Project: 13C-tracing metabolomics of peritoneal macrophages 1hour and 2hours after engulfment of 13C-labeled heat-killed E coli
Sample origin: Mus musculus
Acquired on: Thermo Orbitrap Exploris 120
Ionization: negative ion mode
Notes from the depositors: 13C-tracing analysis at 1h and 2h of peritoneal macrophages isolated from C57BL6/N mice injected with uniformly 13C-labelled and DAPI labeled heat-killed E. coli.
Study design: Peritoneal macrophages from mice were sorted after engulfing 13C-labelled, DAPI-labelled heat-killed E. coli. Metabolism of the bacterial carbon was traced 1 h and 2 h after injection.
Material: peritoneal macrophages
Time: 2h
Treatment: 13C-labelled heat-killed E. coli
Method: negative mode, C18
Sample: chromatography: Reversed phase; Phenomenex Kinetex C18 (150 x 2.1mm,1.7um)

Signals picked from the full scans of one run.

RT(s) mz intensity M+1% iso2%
163 365.280 7.3e5 - -
163 367.270 1.5e6 - -
163 369.268 7.1e5 - -
164 365.249 1.2e6 28 52
164 136.892 7.2e6 - -
164 609.528 1.6e6 41 -
164 279.233 5.0e6 22 -
165 913.581 2.7e6 54 15
166 136.892 7.8e6 - -
166 135.895 3.0e6 - -
166 153.869 1.4e6 - -
166 369.258 1.2e6 - -
166 116.929 4.9e7 - -
166 145.963 1.8e6 - -
166 118.927 1.3e6 - -
167 114.934 2.2e6 - -
167 391.262 1.6e6 22 31
167 116.929 4.7e7 - -
167 587.339 4.6e6 39 -
167 480.310 1.4e6 31 -
168 134.895 1.9e7 - -
168 241.217 7.4e5 21 -
169 158.939 6.8e6 - -
169 118.927 1.4e6 - -
169 305.249 8.5e5 22 -
169 797.533 2.4e6 55 11
170 116.931 6.9e5 - -
170 136.892 8.0e6 - -
170 158.939 7.3e6 - -
171 114.934 2.6e6 - -
172 117.929 5.5e6 - -
172 116.929 5.0e7 - -
172 136.892 7.8e6 - -
172 114.934 2.9e6 - -
172 135.895 2.9e6 - -
172 118.927 1.5e6 - -
173 117.929 5.8e6 - -
173 721.503 2.7e6 42 -
173 513.356 1.0e6 - -
173 763.572 6.6e5 41 21
174 747.518 9.6e6 47 11
174 114.934 2.3e6 - -
174 145.963 1.9e6 - -
174 126.965 6.7e5 - -
174 134.895 2.4e7 - -
174 136.892 8.0e6 - -
174 331.264 2.3e6 21 -
174 773.534 1.9e6 - -
174 367.242 1.3e6 28 23
174 284.290 7.7e5 - -
175 774.537 8.1e5 - -
175 116.929 4.7e7 0 -
175 134.895 2.4e7 - -
175 136.892 7.8e6 - -
175 158.939 7.8e6 - -
176 775.550 1.8e6 57 13
176 118.927 1.4e6 - -
176 863.566 1.4e6 51 -
177 145.963 1.9e6 - -
177 367.269 1.3e6 - -
177 511.359 1.9e7 - -
177 801.565 9.5e5 49 13
177 158.939 7.9e6 - -
177 135.895 2.8e6 - -
177 118.927 1.3e6 - -
179 116.929 4.7e7 0 -
179 153.869 2.0e6 - -
180 134.895 2.9e7 - -
180 136.892 9.1e6 - -
180 585.529 6.2e6 44 8
180 135.895 3.6e6 - -
180 271.287 6.8e5 - -
180 255.233 3.0e7 17 2
180 351.221 1.6e6 18 -
181 132.900 1.4e6 - -
181 116.929 4.6e7 0 -
181 158.939 8.2e6 - -
181 509.362 5.1e7 33 -
181 512.362 6.1e6 - -
181 153.869 2.0e6 - -
181 155.866 1.5e6 - -
181 137.892 1.2e6 - -
182 202.079 3.1e6 - -
182 145.963 1.7e6 - -
182 135.895 3.3e6 - -
182 281.249 5.2e6 18 3
182 118.927 1.5e6 6 -
182 611.544 1.2e6 37 -
183 153.869 2.0e6 - -
184 114.934 2.7e6 - -
184 367.269 1.0e6 - -
184 136.892 8.3e6 - -
185 158.939 8.1e6 - -
185 134.895 2.2e7 - -
185 132.900 1.0e6 - -
187 367.270 1.1e6 - -
187 158.939 8.1e6 - -
187 136.892 7.6e6 - -
188 153.869 1.4e6 - -
188 114.934 2.5e6 - -
188 118.927 1.4e6 - -
188 153.869 2.1e6 - -
189 117.929 6.0e6 - -
189 145.963 1.8e6 - -
189 135.895 2.5e6 - -
190 159.939 1.0e6 - -
190 136.892 7.8e6 - -
190 114.934 2.4e6 - -
191 134.895 2.3e7 - -
191 116.929 4.9e7 - -
192 132.900 1.5e6 - -
192 159.939 1.0e6 - -
192 155.866 1.4e6 - -
192 738.508 1.9e6 56 15
193 158.939 9.1e6 - -
193 135.895 3.3e6 - -
193 114.934 2.7e6 - -
193 145.963 1.7e6 - -
193 92.928 7.3e5 - -
193 134.895 2.9e7 - -
193 136.892 8.8e6 - -
193 153.869 2.4e6 - -
193 393.278 1.1e6 30 34
194 116.929 5.1e7 - -
194 118.927 1.6e6 - -
194 145.963 1.5e6 - -
194 419.151 2.0e6 - -
195 421.148 8.3e5 - -
195 159.939 1.1e6 - -
195 116.929 4.9e7 0 -
195 145.963 1.8e6 - -
196 134.895 2.4e7 - -
196 158.939 8.9e6 - -
196 153.869 2.4e6 - -
196 277.051 2.3e6 - -
196 155.866 1.4e6 - -
196 177.913 8.3e5 - -
198 114.934 2.6e6 - -
198 118.927 1.6e6 - -
198 135.895 2.6e6 - -
198 216.854 2.1e6 - -
198 153.869 2.0e6 - -
198 137.892 8.9e5 - -
198 145.963 1.9e6 - -
198 155.866 1.4e6 - -
198 158.939 8.6e6 - -
198 117.929 6.2e6 - -
198 159.939 1.0e6 15 -
199 116.929 5.2e7 - -
199 118.927 1.7e6 - -
199 114.934 2.7e6 - -
199 117.929 6.0e6 - -
200 367.269 8.5e5 - -
201 145.963 1.7e6 - -
201 134.895 2.0e7 - -
201 116.929 5.3e7 - -
201 764.524 1.0e6 - -
202 136.892 6.3e6 - -
203 118.927 1.6e6 - -
203 153.869 1.8e6 - -
203 155.866 1.3e6 - -
204 116.929 5.1e7 - -
204 114.934 2.7e6 - -
204 571.325 1.3e6 - -
205 158.939 7.4e6 - -
205 136.892 6.5e6 - -
205 117.929 6.3e6 - -
206 216.854 2.2e6 - -
206 747.517 9.6e5 - -
206 155.866 1.1e6 - -
206 153.869 1.7e6 - -
206 118.927 1.6e6 - -
208 116.929 5.4e7 - -
208 136.892 7.5e6 - -
208 135.895 2.7e6 8 3
208 746.513 1.8e6 - -
208 118.927 1.5e6 - -
208 153.869 1.2e6 - -
208 367.269 8.0e5 - -
209 158.939 7.3e6 - -
210 114.934 2.7e6 - -
211 145.963 1.6e6 - -
211 118.927 1.6e6 - -
212 116.929 5.0e7 - -
212 153.869 1.5e6 - -
212 158.939 6.9e6 - -
212 92.928 9.8e5 - -
212 153.869 1.7e6 - -
212 342.178 1.4e6 - -
212 775.550 1.3e6 - -
212 749.534 1.0e6 45 -
213 145.963 1.5e6 - -
213 283.264 2.4e7 19 1
213 117.929 5.8e6 - -
213 379.252 1.5e6 20 7
213 319.241 1.7e6 22 34
214 158.939 6.8e6 - -
214 613.560 3.0e6 43 -
214 116.929 5.0e7 0 3
214 134.895 2.1e7 - -
